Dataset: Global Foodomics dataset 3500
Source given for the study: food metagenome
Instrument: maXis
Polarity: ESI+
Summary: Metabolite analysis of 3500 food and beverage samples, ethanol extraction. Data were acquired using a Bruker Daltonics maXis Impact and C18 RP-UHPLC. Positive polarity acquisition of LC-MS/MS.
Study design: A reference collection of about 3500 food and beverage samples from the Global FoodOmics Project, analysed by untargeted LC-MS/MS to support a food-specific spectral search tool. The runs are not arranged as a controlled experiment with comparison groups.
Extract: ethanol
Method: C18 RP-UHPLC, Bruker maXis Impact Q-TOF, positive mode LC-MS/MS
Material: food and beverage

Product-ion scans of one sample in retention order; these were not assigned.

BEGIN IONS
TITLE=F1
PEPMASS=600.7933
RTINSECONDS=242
146.062 112
159.094 197
183.151 169
188.073 999
189.076 97
205.100 352
211.147 141
246.135 116
353.173 78
415.241 138
END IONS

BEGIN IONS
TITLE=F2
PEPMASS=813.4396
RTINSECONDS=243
226.121 681
322.191 486
355.166 999
435.276 500
548.361 351
662.404 731
736.403 399
791.447 711
808.939 426
813.437 399
END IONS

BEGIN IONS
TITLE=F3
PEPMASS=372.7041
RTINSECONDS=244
112.089 163
120.083 999
164.109 160
166.090 123
194.119 158
253.169 486
257.149 341
259.157 141
322.189 116
330.682 122
END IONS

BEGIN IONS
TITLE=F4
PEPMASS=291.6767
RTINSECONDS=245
86.098 107
103.056 105
112.089 136
120.083 999
121.086 62
166.091 62
185.107 117
194.119 80
253.169 367
259.157 57
END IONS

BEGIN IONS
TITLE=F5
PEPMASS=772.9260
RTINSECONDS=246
226.122 999
228.137 377
322.190 545
355.162 859
435.276 722
454.234 359
548.365 412
639.680 366
640.006 397
662.403 733
END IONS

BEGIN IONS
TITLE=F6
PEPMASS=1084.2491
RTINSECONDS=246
1066.251 235
1066.567 239
1072.239 248
1072.569 265
1072.909 251
1077.911 280
1078.240 289
1078.579 300
1078.911 233
1084.252 999
END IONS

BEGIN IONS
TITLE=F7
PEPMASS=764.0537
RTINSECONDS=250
216.126 884
217.136 999
221.131 736
227.105 587
234.136 467
245.131 529
249.126 602
269.152 978
279.137 609
297.147 663
END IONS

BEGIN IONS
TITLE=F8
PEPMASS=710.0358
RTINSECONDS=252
120.082 389
216.124 442
217.136 999
221.130 338
227.105 580
245.131 453
249.125 272
269.152 407
279.137 337
297.147 347
END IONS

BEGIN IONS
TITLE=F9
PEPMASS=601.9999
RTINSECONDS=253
120.083 345
143.119 510
171.115 267
199.110 382
217.136 999
227.106 949
245.130 380
326.174 437
544.965 337
545.297 271
END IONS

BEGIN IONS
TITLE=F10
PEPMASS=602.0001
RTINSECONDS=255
120.083 512
129.104 355
143.119 394
171.115 226
199.110 382
217.136 999
227.105 811
245.131 389
326.175 369
545.297 232
END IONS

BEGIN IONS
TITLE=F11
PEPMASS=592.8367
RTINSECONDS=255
198.115 377
212.131 681
216.126 822
230.141 230
233.131 276
234.137 359
261.126 249
263.178 594
311.200 999
405.734 260
END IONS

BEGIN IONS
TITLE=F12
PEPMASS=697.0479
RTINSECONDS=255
86.099 318
136.078 999
155.084 224
183.152 257
211.148 232
249.162 790
268.169 327
277.157 265
351.207 396
518.768 232
END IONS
